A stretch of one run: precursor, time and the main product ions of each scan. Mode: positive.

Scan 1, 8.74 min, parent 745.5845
240.9830, 100
254.9968, 47
745.5892, 38
238.9665, 37
677.4796, 35
678.4825, 34
256.9818, 32
742.6543, 32
254.9648, 26
325.0782, 26
252.9831, 24
270.9945, 23
257.0126, 21
258.9933, 20
224.9877, 19
274.9849, 19
242.9938, 19
663.4668, 18

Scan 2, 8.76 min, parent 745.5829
240.9853, 100
745.5880, 73
254.9978, 71
256.9803, 54
238.9658, 51
677.4902, 47
224.9876, 37
509.3018, 32
257.0142, 28
258.9934, 26
243.0023, 26
741.6374, 25
270.9982, 23
256.0000, 23
742.6453, 22
254.9621, 20
275.9864, 19
325.0717, 18

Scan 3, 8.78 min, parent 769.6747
769.6755, 100
213.0065, 22
197.0116, 20
229.0015, 19
194.9962, 15
214.9863, 14
179.0009, 11
198.9911, 10
180.9806, 7
210.9915, 7
196.9770, 7
247.0113, 6
164.9864, 5
214.0065, 4
182.9947, 3
198.0111, 3
231.0126, 3
230.0006, 3

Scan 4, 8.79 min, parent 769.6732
769.6738, 100
229.0009, 21
213.0058, 21
197.0115, 20
194.9955, 16
198.9902, 12
214.9868, 10
179.0012, 10
210.9908, 8
247.0120, 8
180.9800, 7
164.9848, 5
196.9756, 5
198.0113, 5
182.9968, 4
214.0074, 4
231.0139, 3
232.9962, 3

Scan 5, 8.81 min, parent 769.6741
769.6749, 100
197.0108, 25
229.0012, 23
213.0062, 21
194.9960, 19
214.9862, 14
198.9910, 12
179.0014, 11
180.9800, 9
210.9910, 9
247.0125, 8
196.9768, 8
164.9846, 6
230.0016, 5
214.0074, 5
232.9962, 4
182.9972, 4
195.9963, 3

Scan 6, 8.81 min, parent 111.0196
106.0153, 100
97.0071, 80
88.0032, 27
96.9750, 21
98.0127, 16
87.0024, 12

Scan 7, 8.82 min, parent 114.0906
114.0896, 100
96.0803, 16
79.0510, 11
111.0100, 7

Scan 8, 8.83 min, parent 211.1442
211.1454, 100
195.1462, 12
107.0804, 12
122.0704, 11
114.0576, 10
195.1271, 10
147.0854, 8
155.1566, 8
86.0914, 6
168.0615, 6
177.1257, 4

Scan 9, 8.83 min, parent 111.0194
97.0090, 100
106.0164, 77
98.0025, 41
88.0045, 35
107.0090, 15
80.0009, 15
95.0186, 12
91.9892, 11
79.0013, 10
100.0122, 10
88.9983, 10
98.8567, 6

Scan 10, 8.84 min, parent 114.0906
114.0903, 100
90.0021, 6
86.0579, 5
96.0476, 5
86.0718, 5
90.9458, 2

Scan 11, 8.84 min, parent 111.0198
97.0093, 100
106.0142, 72
88.0032, 64
98.0068, 37
100.0118, 15
97.1039, 15
107.0138, 7
109.0217, 5

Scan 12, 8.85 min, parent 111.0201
97.0082, 100
88.0024, 63
106.0126, 59
96.0095, 15
79.0009, 13
79.9936, 11
101.0110, 11
109.0176, 11
98.0050, 10
100.0175, 10
107.0131, 10
108.0090, 9
108.9744, 6

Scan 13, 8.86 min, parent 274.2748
274.2750, 100
256.2794, 16
171.0836, 10
134.9993, 10
146.0522, 9
91.0624, 9
186.1170, 7

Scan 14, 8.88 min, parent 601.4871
601.4846, 100
213.0049, 16
194.9966, 14
197.0118, 12
229.0010, 12
198.9908, 9
196.9755, 8
178.9994, 7
247.0081, 6
231.0182, 5
180.9756, 5
210.9903, 4
281.1014, 4
214.9896, 4
198.0120, 4
232.9969, 3
249.0048, 3
214.0084, 3

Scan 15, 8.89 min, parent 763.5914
197.0110, 100
213.0079, 91
229.0013, 82
194.9953, 77
198.9911, 62
214.9856, 53
601.4851, 45
210.9899, 42
178.9994, 37
180.9789, 36
247.0123, 25
433.2997, 22
232.9962, 22
255.0004, 19
196.9761, 19
602.4924, 18
182.9958, 17
164.9854, 16

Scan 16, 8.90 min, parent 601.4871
601.4860, 100
213.0079, 20
229.0032, 17
214.9833, 12
247.0108, 12
198.9911, 12
178.9993, 11
194.9955, 11
197.0098, 9
230.0000, 7
210.9881, 5
232.9939, 5
180.9797, 5
281.1074, 4
217.0033, 4
230.9964, 4
182.9994, 3
282.1087, 3

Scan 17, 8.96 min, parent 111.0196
97.0099, 100
106.0136, 86
88.0038, 56
98.0061, 25
109.0180, 25
100.0104, 12
105.9551, 8
108.0117, 8
99.0051, 7
100.9947, 6

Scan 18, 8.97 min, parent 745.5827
240.9810, 100
745.5849, 83
254.9973, 78
256.9806, 51
678.4929, 45
677.4879, 40
224.9867, 40
257.0156, 39
509.2974, 37
239.0040, 33
242.9971, 32
325.0783, 32
254.9601, 28
258.9923, 27
241.9822, 26
238.9642, 25
270.9924, 25
255.9964, 22

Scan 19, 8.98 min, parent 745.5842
240.9839, 100
745.5845, 63
254.9991, 61
677.4848, 54
256.9796, 38
678.4886, 34
254.9620, 30
224.9901, 28
742.6489, 25
238.9645, 23
509.2959, 20
339.0909, 19
274.9908, 18
425.1987, 17
197.0124, 17
325.0755, 16
270.9909, 16
241.9866, 16

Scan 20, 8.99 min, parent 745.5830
240.9834, 100
677.4873, 79
254.9990, 74
745.5805, 64
256.9782, 52
678.4850, 44
242.9974, 40
509.2958, 38
258.9966, 33
742.6459, 30
224.9883, 29
663.4686, 28
238.9672, 26
270.9973, 23
257.0101, 23
274.9888, 23
241.9850, 22
741.6452, 21

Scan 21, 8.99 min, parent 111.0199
106.0141, 100
97.0087, 94
88.0032, 22
109.0196, 20
98.0067, 18
79.9922, 9
88.0848, 7
75.9480, 6

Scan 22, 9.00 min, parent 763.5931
213.0069, 100
197.0098, 83
229.0012, 72
194.9959, 61
178.9997, 57
214.9855, 53
601.4874, 50
198.9912, 44
602.4866, 37
180.9806, 29
196.9744, 25
433.3007, 24
247.0130, 22
210.9913, 20
231.0153, 18
164.9862, 17
240.9821, 16
182.9964, 15

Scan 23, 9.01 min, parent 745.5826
240.9822, 100
254.9993, 60
745.5822, 45
256.9799, 36
224.9876, 36
509.2956, 29
742.6465, 26
677.4819, 24
258.9960, 23
678.4861, 21
254.9623, 20
270.9914, 20
238.9655, 20
241.9803, 19
243.0019, 18
239.0025, 16
325.0775, 15
680.4854, 13

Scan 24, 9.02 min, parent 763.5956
213.0061, 100
229.0015, 99
197.0113, 87
194.9966, 81
601.4858, 71
179.0010, 55
214.9850, 51
198.9914, 46
602.4836, 34
196.9742, 31
210.9919, 31
247.0114, 31
180.9808, 29
433.3008, 26
164.9862, 25
217.0027, 19
434.3010, 17
151.0260, 16

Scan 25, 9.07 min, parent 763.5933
213.0054, 100
197.0106, 97
229.0015, 83
194.9957, 77
601.4869, 50
198.9909, 49
179.0001, 47
180.9795, 45
214.9839, 40
210.9910, 29
247.0118, 27
196.9749, 27
433.2977, 26
602.4852, 23
217.0007, 23
164.9835, 22
214.0079, 11
169.0397, 11

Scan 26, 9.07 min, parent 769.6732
769.6730, 100
213.0068, 41
197.0113, 38
229.0008, 38
194.9952, 25
179.0008, 24
214.9866, 23
198.9910, 22
180.9805, 17
210.9909, 16
247.0115, 15
196.9761, 12
164.9841, 9
232.9973, 8
214.0068, 7
198.0128, 7
230.0017, 6
182.9952, 6

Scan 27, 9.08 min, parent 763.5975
194.9957, 100
229.0018, 93
213.0055, 90
197.0103, 87
214.9845, 74
179.0009, 58
198.9915, 53
601.4866, 50
210.9887, 39
196.9745, 38
180.9794, 33
247.0129, 28
164.9844, 25
433.3005, 20
182.9961, 19
602.4900, 17
232.9920, 16
198.0100, 15

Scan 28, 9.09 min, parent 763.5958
213.0060, 100
229.0011, 90
197.0115, 74
194.9956, 70
198.9907, 43
210.9902, 43
180.9810, 38
179.0035, 38
196.9765, 29
601.4882, 29
214.9864, 27
164.9855, 26
247.0148, 24
602.4911, 23
433.2965, 21
255.0011, 17
182.9948, 17
232.9897, 12

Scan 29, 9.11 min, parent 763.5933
229.0016, 100
197.0118, 76
213.0070, 76
179.0007, 59
194.9944, 54
198.9907, 50
210.9911, 50
601.4890, 48
214.9842, 41
180.9813, 31
247.0098, 30
196.9744, 30
602.4918, 26
433.3018, 24
164.9856, 23
182.9948, 22
267.0916, 16
254.9973, 15

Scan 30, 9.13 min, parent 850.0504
807.9986, 100
850.0455, 22
808.9780, 20
256.9680, 16
675.9824, 16
185.9500, 15
371.1011, 11
280.1609, 10
175.9870, 10
258.9592, 10
355.0660, 10
299.9374, 9
403.9487, 9
360.9344, 9
182.9939, 8
103.9859, 8
154.9971, 8
253.9816, 8

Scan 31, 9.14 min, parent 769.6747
769.6744, 100
213.0060, 52
229.0013, 49
197.0112, 46
194.9955, 34
198.9913, 28
179.0004, 26
214.9868, 25
247.0119, 19
210.9907, 16
180.9802, 14
196.9763, 14
164.9848, 10
198.0116, 9
232.9963, 9
182.9955, 9
230.0024, 9
214.0074, 9

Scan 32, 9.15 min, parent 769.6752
769.6744, 100
213.0062, 51
197.0116, 45
229.0019, 40
194.9962, 32
214.9860, 29
198.9913, 24
179.0011, 23
180.9805, 18
210.9913, 15
247.0116, 14
196.9748, 13
164.9848, 11
232.9953, 10
214.0071, 9
230.0031, 7
198.0130, 7
231.0020, 6

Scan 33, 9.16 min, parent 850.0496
808.0044, 100
675.9791, 21
809.0181, 18
248.9224, 12
451.9405, 10
182.9763, 10
246.9110, 9
330.9577, 9
242.9694, 7
269.9784, 7
245.9395, 7
808.1024, 6
245.9137, 6
290.7235, 6
133.0823, 6
697.0104, 6
470.9304, 6
850.0386, 6

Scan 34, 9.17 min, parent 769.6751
769.6763, 100
213.0064, 42
229.0018, 39
197.0119, 36
194.9959, 27
214.9869, 24
198.9916, 20
179.0018, 19
180.9803, 14
196.9764, 13
210.9907, 13
164.9848, 12
247.0131, 11
198.0112, 8
182.9963, 7
214.0073, 7
230.0009, 6
232.9965, 5

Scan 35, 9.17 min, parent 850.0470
808.0016, 100
850.0486, 16
808.9886, 12
245.9315, 7
256.0014, 7
563.9448, 6
246.9205, 6
286.7663, 5
847.6455, 5
254.9986, 5
317.9483, 5
183.9498, 4
483.2981, 4
167.9340, 4
247.9333, 4
845.6166, 4
305.9641, 4
846.6506, 4

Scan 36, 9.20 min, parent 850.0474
808.0041, 100
245.9367, 34
809.0031, 27
225.9234, 19
255.0043, 15
319.9352, 15
583.9918, 13
850.0466, 13
584.1108, 12
260.9731, 10
543.9670, 10
173.0052, 10
216.9643, 9
315.2982, 9
328.0284, 9
115.1160, 9
834.6351, 9
164.9558, 8

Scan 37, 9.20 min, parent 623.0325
245.9393, 100
623.0287, 77
540.0027, 74
243.9414, 49
246.9184, 46
247.9348, 46
415.9763, 42
475.9925, 42
287.9431, 39
289.9397, 33
393.9637, 30
331.9528, 30
204.9770, 28
477.9877, 28
267.9412, 25
265.9468, 23
311.9503, 23
269.9364, 23

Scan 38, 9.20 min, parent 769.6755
769.6749, 100
213.0065, 29
229.0016, 29
197.0112, 28
194.9958, 17
214.9862, 15
198.9908, 15
179.0007, 14
210.9911, 10
180.9807, 9
247.0125, 8
196.9767, 8
164.9843, 7
232.9965, 5
182.9958, 4
214.0064, 4
230.0040, 4
215.9881, 3

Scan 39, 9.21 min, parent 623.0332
623.0319, 100
245.9344, 82
540.0067, 55
243.9399, 54
413.9819, 49
246.9209, 42
558.0208, 42
455.9881, 38
475.9943, 35
289.9415, 34
331.9559, 29
228.9103, 25
393.9765, 25
309.9525, 24
285.9562, 24
290.9267, 24
274.9387, 24
477.9949, 24

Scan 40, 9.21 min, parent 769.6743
769.6747, 100
213.0062, 32
197.0110, 29
194.9967, 29
229.0016, 28
214.9870, 19
198.9902, 18
179.0006, 15
210.9918, 12
180.9803, 12
247.0115, 10
164.9845, 8
196.9758, 7
214.0070, 6
198.0129, 6
182.9958, 5
232.9976, 5
230.0025, 5

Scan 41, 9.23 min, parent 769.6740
769.6740, 100
213.0062, 41
229.0012, 36
197.0116, 35
194.9955, 26
214.9848, 22
198.9906, 20
179.0013, 18
180.9799, 18
247.0121, 13
210.9911, 12
196.9756, 11
198.0104, 9
182.9944, 8
164.9850, 8
232.9950, 7
214.0050, 6
195.9947, 6

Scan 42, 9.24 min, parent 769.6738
769.6745, 100
213.0062, 30
197.0113, 28
229.0015, 26
194.9960, 22
198.9903, 17
214.9851, 17
179.0011, 12
210.9917, 11
180.9805, 11
247.0119, 11
196.9773, 8
232.9976, 6
214.0076, 5
198.0126, 5
231.0037, 4
217.0030, 4
164.9854, 4

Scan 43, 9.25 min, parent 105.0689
105.0694, 100
79.0534, 12
103.0518, 6

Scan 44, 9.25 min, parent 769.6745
769.6743, 100
213.0058, 30
229.0019, 28
197.0115, 28
194.9958, 23
179.0000, 15
214.9870, 14
198.9908, 14
180.9795, 11
210.9902, 9
196.9752, 8
247.0134, 7
164.9854, 6
232.9971, 6
214.0053, 6
230.0007, 5
198.0102, 4
182.9974, 4

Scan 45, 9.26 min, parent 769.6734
769.6733, 100
213.0065, 33
229.0013, 30
197.0117, 28
194.9958, 19
198.9903, 17
179.0006, 14
214.9862, 13
210.9912, 10
196.9764, 10
180.9802, 10
247.0110, 8
164.9847, 6
232.9967, 5
214.0055, 5
182.9947, 5
198.0101, 5
195.9959, 4

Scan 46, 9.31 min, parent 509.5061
254.2472, 100
282.2810, 82
299.3066, 67
271.2765, 67
509.5084, 57
253.2642, 40
281.2940, 26
283.2808, 18
256.2608, 16
300.3080, 9
85.1030, 8
255.2480, 7
191.1466, 5
272.2724, 5
239.1503, 5
284.2952, 5
132.0831, 5
255.2772, 5

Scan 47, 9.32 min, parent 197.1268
197.1275, 100
180.1034, 13
85.0869, 12
151.0807, 12
156.1745, 10
122.1087, 9
154.0947, 9
164.1214, 9
168.0805, 9
180.0830, 7
110.1013, 6
95.0844, 6
178.0851, 6
169.1356, 5

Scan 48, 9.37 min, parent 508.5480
508.5463, 100
271.2784, 15
282.2830, 11
256.2638, 8
281.2986, 7
299.2974, 7
254.2484, 6
285.2937, 6
506.5677, 6
255.2534, 5
284.2855, 4
271.2509, 4
253.2778, 4
340.3616, 4
209.0649, 3
273.0136, 3
506.5297, 3
300.3004, 3

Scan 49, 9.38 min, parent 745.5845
240.9837, 100
254.9985, 87
256.9781, 62
677.4857, 42
745.5881, 37
242.9960, 34
258.9942, 26
241.9838, 26
214.9825, 25
224.9883, 24
239.0013, 24
270.9902, 24
252.9824, 23
274.9908, 20
325.0762, 20
741.6495, 19
238.9710, 18
509.2973, 17

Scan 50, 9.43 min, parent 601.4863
601.4926, 100
213.0052, 94
197.0129, 87
194.9946, 67
198.9922, 51
228.9997, 44
214.9873, 41
210.9910, 37
180.9807, 34
196.9766, 27
178.9973, 23
214.0098, 22
182.9916, 19
198.0117, 18
268.0911, 16
232.9965, 15
198.9530, 15
230.0041, 14

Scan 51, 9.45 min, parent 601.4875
601.4863, 100
194.9953, 28
229.0011, 26
213.0106, 25
198.9913, 21
214.9859, 21
197.0122, 19
180.9789, 18
164.9839, 14
196.9749, 13
210.9969, 12
181.9792, 11
198.0134, 9
232.9879, 8
166.9786, 7
179.0035, 7
199.9901, 7
182.9955, 7

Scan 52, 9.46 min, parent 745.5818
240.9840, 100
254.9997, 58
224.9898, 38
256.9781, 38
239.0045, 29
745.5828, 29
257.0091, 27
274.9907, 24
258.9924, 24
677.4908, 23
255.9994, 23
242.9868, 22
678.4904, 21
241.9829, 20
509.2948, 18
325.0799, 17
254.9637, 15
742.6454, 12

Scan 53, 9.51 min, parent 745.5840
240.9821, 100
254.9995, 73
256.9776, 46
224.9876, 45
238.9679, 40
677.4857, 35
257.0154, 30
274.9906, 30
270.9959, 29
258.9899, 27
745.5819, 25
243.0013, 22
495.2711, 22
229.0013, 21
255.9988, 18
509.2931, 18
254.9639, 16
241.9787, 15

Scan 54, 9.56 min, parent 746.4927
240.9832, 100
254.9979, 77
663.4600, 56
677.4832, 49
224.9891, 33
254.9662, 30
255.9961, 29
256.9801, 29
495.2700, 28
241.9856, 26
238.9693, 26
242.9957, 26
327.0777, 26
257.0170, 24
239.0051, 22
274.9897, 21
509.2974, 18
664.4567, 17

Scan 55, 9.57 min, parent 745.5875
240.9844, 100
254.9972, 72
256.9803, 58
677.4865, 46
224.9883, 39
254.9621, 33
241.9801, 29
257.0151, 27
745.5917, 26
274.9900, 23
495.2632, 22
242.9991, 22
509.3022, 19
242.9828, 19
257.9821, 18
258.9940, 18
238.9595, 17
325.0793, 17

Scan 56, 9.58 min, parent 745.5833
240.9825, 100
254.9981, 48
256.9802, 37
745.5894, 34
258.9947, 29
270.9942, 25
242.9951, 21
224.9863, 20
239.9988, 20
239.0056, 20
495.2764, 19
254.9645, 18
241.9855, 18
252.9849, 17
255.9991, 16
663.4763, 15
274.9818, 14
178.9991, 14

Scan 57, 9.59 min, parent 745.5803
240.9824, 100
255.0000, 91
256.9781, 36
258.9958, 36
239.0063, 35
745.5884, 31
224.9853, 29
663.4667, 25
677.4766, 25
257.0148, 23
678.4877, 22
255.9980, 21
270.9939, 20
238.9682, 16
274.9882, 16
198.9904, 15
225.9867, 14
742.6602, 14

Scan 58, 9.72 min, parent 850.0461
807.9962, 100
563.9639, 18
808.9947, 16
850.0424, 13
675.9841, 13
246.9169, 10
267.0080, 7
244.9246, 7
320.9148, 7
527.9738, 6
603.4835, 6
234.9684, 6
165.9415, 6
268.9286, 6
188.0951, 5
312.9102, 5
583.9719, 5
173.9957, 5

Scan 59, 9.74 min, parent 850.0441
807.9988, 100
809.0042, 21
850.0549, 12
543.9557, 8
563.9767, 8
244.9226, 7
675.9804, 7
167.9342, 6
229.0048, 6
676.0332, 5
695.9680, 5
123.0990, 5
227.9178, 5
269.0193, 5
807.9091, 5
175.9877, 5
320.9264, 4
810.0051, 4

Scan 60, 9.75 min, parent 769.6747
769.6736, 100
197.0130, 25
194.9952, 21
229.0028, 21
213.0068, 18
178.9996, 12
214.9867, 12
198.9910, 11
210.9903, 10
231.0016, 6
196.9743, 6
198.0118, 6
180.9807, 5
216.9951, 5
247.0132, 5
215.0129, 4
164.9868, 3
195.9981, 3

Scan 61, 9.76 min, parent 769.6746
769.6754, 100
213.0066, 27
229.0025, 21
197.0097, 19
194.9961, 15
198.9902, 14
214.9847, 13
178.9995, 11
180.9800, 7
247.0116, 7
210.9881, 7
195.9975, 6
196.9763, 5
164.9850, 5
198.0137, 5
230.0023, 4
216.9995, 4
232.9981, 4

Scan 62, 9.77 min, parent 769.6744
769.6749, 100
213.0063, 24
229.0010, 23
197.0122, 23
194.9951, 16
179.0016, 14
214.9868, 13
198.9926, 11
180.9797, 9
247.0123, 8
210.9911, 6
196.9757, 6
164.9858, 5
214.0074, 5
195.9974, 3
216.9985, 3
231.0173, 3
197.9725, 3

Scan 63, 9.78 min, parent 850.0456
807.9967, 100
809.0023, 20
245.9352, 19
675.9807, 18
543.9619, 15
471.9554, 11
246.9363, 11
247.9343, 10
655.9754, 8
317.9262, 7
496.9533, 6
239.0222, 6
694.0010, 6
268.9209, 6
440.0013, 6
230.9272, 5
234.9719, 5
297.9244, 5

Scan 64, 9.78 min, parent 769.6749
769.6749, 100
197.0116, 34
213.0061, 31
229.0016, 30
194.9962, 21
214.9895, 17
198.9917, 16
179.0023, 14
180.9811, 12
196.9771, 11
210.9918, 11
247.0108, 8
164.9855, 8
214.0068, 7
216.9990, 7
229.9994, 7
182.9955, 6
232.9962, 5

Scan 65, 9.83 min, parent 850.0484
807.9993, 100
212.9097, 15
809.0152, 14
461.9823, 12
675.9653, 11
245.9360, 11
317.9305, 11
299.9358, 11
281.0438, 10
543.9399, 9
850.0394, 9
243.9459, 8
246.9143, 8
563.9420, 8
352.9968, 8
389.1352, 8
270.9958, 7
830.6204, 7

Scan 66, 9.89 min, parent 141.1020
141.1030, 100
140.0890, 24
140.0735, 11
140.1122, 10

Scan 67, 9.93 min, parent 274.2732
274.2772, 100
149.0895, 13
234.0533, 12
88.0751, 11
257.2706, 9
135.0957, 9
184.1140, 8
189.0662, 8
144.0795, 8
227.1141, 8
256.2446, 8
204.9812, 7
215.0846, 7
225.8104, 7

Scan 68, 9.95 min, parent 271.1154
271.1138, 100
211.1458, 15
225.1094, 14
254.2523, 14
158.1919, 13
229.1442, 10
124.0841, 9
215.1325, 8
242.2442, 7
138.0959, 6
172.1139, 6
230.1368, 6
147.0919, 6
191.0947, 6
214.1816, 6
159.0930, 5
231.1240, 5
183.1122, 5

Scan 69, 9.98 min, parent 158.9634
90.9760, 100

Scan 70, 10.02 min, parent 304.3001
304.3011, 100
91.0520, 19
302.3073, 14
212.2371, 12
90.9787, 10
257.9664, 6
151.1481, 5
116.0653, 4
110.0691, 4
213.2438, 4
124.9895, 4
158.9661, 4
258.8843, 4
186.1328, 3
279.9073, 3
92.0573, 3
274.8233, 3
218.8922, 3

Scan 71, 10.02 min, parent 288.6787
110.0699, 100
116.0693, 97
251.1510, 76
223.1532, 44
86.0956, 29
178.1328, 21
252.1509, 9
224.1587, 8
138.0643, 8
161.1033, 6
206.1249, 5
236.8805, 5
165.1109, 5
175.1106, 5
183.1569, 5
111.0741, 4
124.0744, 4
189.0638, 4

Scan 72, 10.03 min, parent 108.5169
97.0087, 100
106.0139, 52
87.0037, 45
96.0081, 36
95.0112, 15
89.0019, 14
88.0024, 13
98.0072, 13
78.9966, 9
101.0121, 7
87.0389, 7
104.0162, 7
95.0254, 6
86.0052, 4
82.0128, 4
93.0012, 4
74.9355, 3
101.9412, 3

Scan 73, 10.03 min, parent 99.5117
97.0086, 100
88.0034, 36
98.0064, 14
89.0016, 8
78.9971, 8
87.0034, 5
96.0111, 2

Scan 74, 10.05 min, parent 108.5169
87.0042, 100
96.0083, 93
106.0136, 35
97.0080, 35
105.0145, 29
88.0032, 27
95.0112, 26
98.0106, 19
77.9973, 12
86.0042, 6
98.9503, 5
100.0164, 4
75.9407, 4
87.0942, 4
82.9965, 4
95.0297, 3
97.9480, 3
85.0073, 3

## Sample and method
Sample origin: Escherichia coli
MS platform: maXis 4G
Run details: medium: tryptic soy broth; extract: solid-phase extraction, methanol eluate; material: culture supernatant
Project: AMG Bloom Attack
